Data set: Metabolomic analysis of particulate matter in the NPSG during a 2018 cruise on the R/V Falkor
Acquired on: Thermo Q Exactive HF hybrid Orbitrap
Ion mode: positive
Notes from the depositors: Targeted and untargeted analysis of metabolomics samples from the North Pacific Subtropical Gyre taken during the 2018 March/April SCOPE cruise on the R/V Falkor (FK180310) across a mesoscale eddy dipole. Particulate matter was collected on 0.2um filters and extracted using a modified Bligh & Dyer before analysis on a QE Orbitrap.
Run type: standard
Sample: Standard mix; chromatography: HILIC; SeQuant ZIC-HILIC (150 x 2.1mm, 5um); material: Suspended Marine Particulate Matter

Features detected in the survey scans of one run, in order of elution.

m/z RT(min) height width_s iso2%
113.071 21.23 1.1e5 45 -
440.829 21.25 2.6e5 30 -
128.845 21.25 2.1e5 19 -
253.917 21.25 1.6e5 33 -
721.764 21.25 1.3e5 11 -
420.883 21.25 1.1e5 7 -
426.850 21.26 2.5e5 30 -
708.312 21.26 1.3e5 9 -
84.964 21.26 1.2e5 13 -
106.972 21.28 2.8e5 26 -
506.834 21.28 1.6e5 32 -
866.718 21.28 1.5e5 8 -
315.907 21.28 1.1e5 12 -
212.033 21.28 8.8e4 5 -
229.950 21.29 2.9e5 33 -
591.357 21.29 2.5e5 21 -
426.869 21.29 2.5e5 21 -
706.841 21.29 1.4e5 21 -
489.831 21.29 1.2e5 9 -
529.354 21.29 1.1e5 6 -
782.736 21.31 3.0e5 21 -
546.794 21.31 2.8e5 30 -
634.851 21.31 2.6e5 19 -
488.869 21.31 2.6e5 22 -
333.902 21.31 2.5e5 21 -
697.320 21.31 2.5e5 12 -
554.815 21.31 2.4e5 19 -
644.840 21.31 2.3e5 20 -
866.758 21.31 2.3e5 21 -
586.786 21.31 2.2e5 6 -
478.339 21.31 2.0e5 28 -
743.747 21.31 1.8e5 22 -
317.916 21.31 1.8e5 18 -
652.758 21.31 1.6e5 23 -
152.949 21.31 1.5e5 13 -
335.914 21.31 1.3e5 18 -
760.748 21.31 1.2e5 20 -
84.056 21.31 9.7e4 10 -
686.330 21.32 2.8e5 20 -
655.331 21.32 2.7e5 11 -
699.796 21.32 2.1e5 14 -
542.814 21.32 1.8e5 15 -
445.354 21.32 1.6e5 15 -
188.948 21.32 1.4e5 16 -
780.836 21.32 1.2e5 20 -
626.794 21.32 1.1e5 8 -
233.991 21.32 9.9e4 23 -
236.072 21.34 1.4e5 21 -
540.346 21.34 1.4e5 12 -
731.762 21.34 1.3e5 18 -
594.832 21.34 1.2e5 21 -
834.283 21.35 2.0e5 14 -
91.543 21.35 1.8e5 14 -
677.309 21.35 1.7e5 12 -
868.722 21.35 1.3e5 7 -
741.785 21.35 1.2e5 4 -
805.755 21.35 1.1e5 12 -
443.905 21.35 1.0e5 12 -
129.061 21.37 1.8e5 21 -
876.276 21.37 1.1e5 12 -
526.833 21.38 3.0e5 24 -
706.341 21.38 2.9e5 8 -
666.318 21.38 2.5e5 9 -
455.864 21.38 2.4e5 22 -
604.316 21.38 2.4e5 20 -
393.864 21.38 2.3e5 19 -
111.040 21.38 2.1e5 12 -
542.316 21.38 2.0e5 18 -
129.031 21.38 2.0e5 26 -
773.753 21.38 1.9e5 15 -
467.349 21.38 1.7e5 19 -
537.875 21.38 1.5e5 16 -
750.301 21.38 1.5e5 21 -
253.932 21.38 1.5e5 23 -
128.876 21.38 1.3e5 12 -
571.347 21.38 1.2e5 23 -
447.348 21.38 1.0e5 8 -
823.293 21.40 2.9e5 10 -
602.348 21.40 2.6e5 12 -
854.293 21.40 2.6e5 19 -
550.870 21.40 2.6e5 21 -
779.834 21.40 2.5e5 19 -
815.745 21.40 2.5e5 14 -
835.755 21.40 2.4e5 10 -
865.284 21.40 2.4e5 15 -
793.763 21.40 2.4e5 11 -
781.301 21.40 2.4e5 14 -
885.294 21.40 2.3e5 14 -
803.283 21.40 2.1e5 4 -
848.714 21.40 2.0e5 15 -
824.762 21.40 2.0e5 19 -
624.328 21.40 2.0e5 17 -
711.758 21.40 1.9e5 10 -
792.291 21.40 1.8e5 12 -
790.321 21.40 1.6e5 7 -
699.291 21.40 1.6e5 17 -
140.017 21.40 1.5e5 10 -
128.817 21.40 1.4e5 13 -
227.302 21.40 1.4e5 10 -
64.987 21.40 1.4e5 19 -
744.744 21.40 1.3e5 28 -
679.274 21.40 1.1e5 7 -
404.887 21.41 3.1e5 23 -
771.782 21.41 3.0e5 16 -
610.802 21.41 3.0e5 24 -
843.303 21.41 2.9e5 19 -
480.822 21.41 2.8e5 28 -
227.299 21.41 2.2e5 21 -
90.526 21.41 1.6e5 22 -
593.328 21.41 1.5e5 17 -
352.876 21.41 1.2e5 8 -
335.914 21.41 1.1e5 8 -
316.907 21.41 9.6e4 11 -
644.340 21.43 3.1e5 9 -
104.009 21.43 2.9e5 24 -
413.860 21.43 2.5e5 11 -
572.851 21.43 2.4e5 22 -
531.319 21.43 1.6e5 13 -
761.291 21.43 1.4e5 14 -
209.973 21.44 2.9e5 22 -
751.772 21.44 2.9e5 19 -
666.817 21.44 1.7e5 16 -
870.702 21.44 1.6e5 16 -
132.102 21.44 1.6e5 7 -
214.940 21.44 9.0e4 10 -
613.338 21.46 2.4e5 17 -
560.357 21.46 1.3e5 11 -
624.826 21.46 1.1e5 6 -
647.779 21.47 2.8e5 12 -
748.331 21.47 2.5e5 14 -
700.763 21.47 2.4e5 9 -
602.848 21.47 2.2e5 14 -
622.357 21.47 2.2e5 7 -
612.869 21.47 2.0e5 21 -
510.851 21.47 1.8e5 7 -
837.726 21.47 1.7e5 16 -
784.739 21.47 1.5e5 20 -
315.906 21.47 1.4e5 9 -
721.767 21.47 1.4e5 12 -
664.349 21.49 2.1e5 16 -
129.062 21.49 2.1e5 15 -
171.099 21.49 2.1e5 21 -
689.769 21.49 2.0e5 22 -
505.839 21.49 1.9e5 10 -
845.769 21.49 1.7e5 16 -
646.307 21.49 1.5e5 14 -
102.975 21.49 1.4e5 19 -
294.913 21.49 1.3e5 6 -
765.742 21.49 1.2e5 13 -
668.281 21.49 1.1e5 7 -
95.048 21.49 1.0e5 18 -
739.310 21.50 2.9e5 18 -
466.887 21.50 2.6e5 24 -
885.796 21.50 2.6e5 4 -
478.838 21.50 2.1e5 23 -
275.940 21.50 1.5e5 21 -
145.985 21.50 1.2e5 5 -
360.922 21.50 1.1e5 15 -
582.337 21.51 2.0e5 20 -
857.736 21.51 1.3e5 12 -
101.026 21.51 1.0e5 7 -
111.055 21.56 2.3e5 8 -
